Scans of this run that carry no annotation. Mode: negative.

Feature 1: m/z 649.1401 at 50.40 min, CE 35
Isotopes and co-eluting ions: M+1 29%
472.3718[13.1]
473.5276[12.3]
505.1651[15.4]
587.4245[9.2]
589.3569[17.5]
604.6431[13.2]
605.2604[100.0]
606.2739[13.2]
630.2978[31.3]
631.3726[63.7]

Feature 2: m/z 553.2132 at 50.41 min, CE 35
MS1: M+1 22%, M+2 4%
399.1452[4.3]
509.3261[100.0]

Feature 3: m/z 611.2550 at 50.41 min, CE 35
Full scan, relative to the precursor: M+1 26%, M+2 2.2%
467.2897[100.0]
509.2871[56.5]
549.3251[12.4]

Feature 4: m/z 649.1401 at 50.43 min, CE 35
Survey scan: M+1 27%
472.5049[16.4]
473.4700[5.6]
587.6262[8.4]
588.3792[6.7]
589.2394[14.6]
605.2271[100.0]
606.3234[12.2]
613.4346[5.9]
630.2733[27.8]
631.2615[55.6]

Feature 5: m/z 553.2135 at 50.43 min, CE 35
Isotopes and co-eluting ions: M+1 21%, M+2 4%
481.4067[20.8]
505.3999[29.9]
509.1993[100.0]
517.6642[18.8]
518.8905[14.9]
523.2806[27.1]
535.5349[55.0]
537.7824[14.1]
538.4269[19.4]
539.4679[17.7]

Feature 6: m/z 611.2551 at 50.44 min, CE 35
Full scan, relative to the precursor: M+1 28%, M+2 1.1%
467.3477[100.0]
509.3063[60.5]
549.3736[11.5]

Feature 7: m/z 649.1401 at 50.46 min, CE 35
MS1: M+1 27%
472.4945[20.6]
473.4154[18.4]
505.2280[11.0]
588.4199[14.3]
605.2383[100.0]
606.2344[10.7]
607.0981[13.0]
613.4438[22.6]
630.3547[27.9]
631.3856[78.0]

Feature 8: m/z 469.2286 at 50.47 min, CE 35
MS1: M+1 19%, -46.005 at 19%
423.2614[100.0]

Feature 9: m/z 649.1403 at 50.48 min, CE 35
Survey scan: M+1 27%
299.1806[21.4]
471.2925[20.5]
472.3423[69.6]
473.2987[82.9]
487.3851[19.4]
505.3833[17.0]
589.4017[14.8]
605.1629[14.2]
630.3333[100.0]
631.3065[49.5]

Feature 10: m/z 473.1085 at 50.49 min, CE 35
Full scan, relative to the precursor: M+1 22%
268.0653[32.0]
269.0681[100.0]
270.1176[4.8]
311.1841[6.5]
413.1485[33.8]

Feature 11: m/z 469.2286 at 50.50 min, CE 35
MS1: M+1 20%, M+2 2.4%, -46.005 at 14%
423.2729[100.0]

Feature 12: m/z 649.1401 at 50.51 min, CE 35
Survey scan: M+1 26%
471.4236[22.9]
472.3551[64.4]
473.4658[100.0]
568.6288[23.9]
605.3863[32.5]
607.2148[46.4]
613.2313[31.2]
616.3825[28.9]
630.4112[64.7]
631.2665[79.1]

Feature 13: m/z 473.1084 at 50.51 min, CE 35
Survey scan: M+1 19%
268.0187[38.2]
269.0849[100.0]
270.1641[5.0]
311.1146[7.1]
413.1820[39.8]

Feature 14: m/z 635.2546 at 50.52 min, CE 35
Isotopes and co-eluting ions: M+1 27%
299.1755[9.2]
491.2760[100.0]
533.3611[59.4]
573.3596[12.7]
575.2246[4.3]

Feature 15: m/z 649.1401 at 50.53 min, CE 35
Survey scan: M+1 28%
314.2755[13.7]
472.3206[100.0]
473.4120[79.6]
588.3554[17.6]
595.4219[15.6]
604.7731[17.2]
612.4990[14.4]
616.4951[32.0]
630.3770[28.8]
631.2532[56.3]

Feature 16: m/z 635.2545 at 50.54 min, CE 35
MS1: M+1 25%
299.1306[7.5]
491.3574[100.0]
533.3591[48.0]
573.3511[11.8]
575.2033[4.7]

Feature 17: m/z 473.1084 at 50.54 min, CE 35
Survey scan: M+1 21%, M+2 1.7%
268.0954[41.4]
269.0663[100.0]
311.1162[6.3]
413.1636[40.2]

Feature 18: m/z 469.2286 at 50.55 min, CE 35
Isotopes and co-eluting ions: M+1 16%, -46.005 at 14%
423.2747[100.0]

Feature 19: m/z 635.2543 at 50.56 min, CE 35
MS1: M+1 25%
299.2009[7.8]
491.2874[100.0]
533.2569[52.9]
573.3082[10.7]

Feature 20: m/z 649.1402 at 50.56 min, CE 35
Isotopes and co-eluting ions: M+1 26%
472.2916[100.0]
473.4802[65.5]
572.4616[23.9]
586.1575[14.8]
589.3216[18.2]
605.2274[57.1]
613.4088[30.3]
616.2921[54.7]
630.2574[56.1]
631.3254[61.4]

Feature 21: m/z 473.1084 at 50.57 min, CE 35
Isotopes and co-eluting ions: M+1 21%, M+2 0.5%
268.0413[35.5]
269.0571[100.0]
270.1332[5.2]
311.0664[6.1]
413.1571[38.1]

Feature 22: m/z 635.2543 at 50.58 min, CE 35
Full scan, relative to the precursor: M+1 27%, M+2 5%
299.1343[4.2]
491.3519[100.0]
533.2860[53.5]
573.3868[10.4]

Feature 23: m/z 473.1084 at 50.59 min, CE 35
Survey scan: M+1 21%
268.0782[35.8]
269.0680[100.0]
270.1267[5.0]
311.1474[7.3]
413.1536[33.3]

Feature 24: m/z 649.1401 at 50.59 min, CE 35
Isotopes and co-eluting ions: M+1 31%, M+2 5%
299.3488[8.1]
471.2515[45.2]
472.4858[79.0]
473.4357[100.0]
487.3485[21.7]
572.5690[12.7]
606.1684[10.9]
613.2483[23.6]
616.2828[42.5]
631.4147[51.1]

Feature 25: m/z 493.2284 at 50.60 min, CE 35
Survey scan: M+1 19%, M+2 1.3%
160.9283[22.4]
174.9602[30.8]
317.2144[48.9]
375.3351[19.3]
431.3133[18.0]
433.3401[47.1]
434.3619[15.0]
457.2665[14.8]
475.2725[100.0]
476.2861[13.8]

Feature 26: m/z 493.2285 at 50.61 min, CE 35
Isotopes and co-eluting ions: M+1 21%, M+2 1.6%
156.9590[7.7]
161.0600[10.9]
174.8833[24.9]
317.1838[83.6]
413.2421[7.5]
431.1899[22.5]
433.3099[100.0]
447.2003[59.6]
457.2534[6.6]
475.3666[95.4]

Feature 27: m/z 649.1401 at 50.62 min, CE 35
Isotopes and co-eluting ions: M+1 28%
471.4009[44.9]
472.3600[98.9]
473.4993[76.4]
554.2462[30.9]
586.3099[19.4]
589.2137[21.9]
616.4090[100.0]
617.3220[39.3]
630.4088[79.9]
631.3898[69.8]

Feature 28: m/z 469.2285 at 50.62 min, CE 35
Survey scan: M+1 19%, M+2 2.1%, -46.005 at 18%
423.2692[100.0]

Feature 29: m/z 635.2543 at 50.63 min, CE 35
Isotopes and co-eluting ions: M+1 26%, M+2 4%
299.1204[4.1]
491.3032[100.0]
533.3580[51.7]
573.3636[11.5]

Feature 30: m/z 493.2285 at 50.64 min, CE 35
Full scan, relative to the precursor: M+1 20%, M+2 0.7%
156.9614[12.7]
161.0058[16.0]
317.2613[53.1]
375.2807[9.2]
413.0593[11.7]
431.3722[17.5]
433.3449[69.4]
447.2897[67.3]
457.3863[15.6]
475.3211[100.0]

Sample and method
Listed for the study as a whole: Petroselinum crispum, blank sample
Acquired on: LTQ-FT (Thermo Fisher Scientific)
Sample: treatment: cultivation shelf grown; tissue: shoot; organism: Petroselinum crispum
Project: LC-MS analysis of parsley
Repository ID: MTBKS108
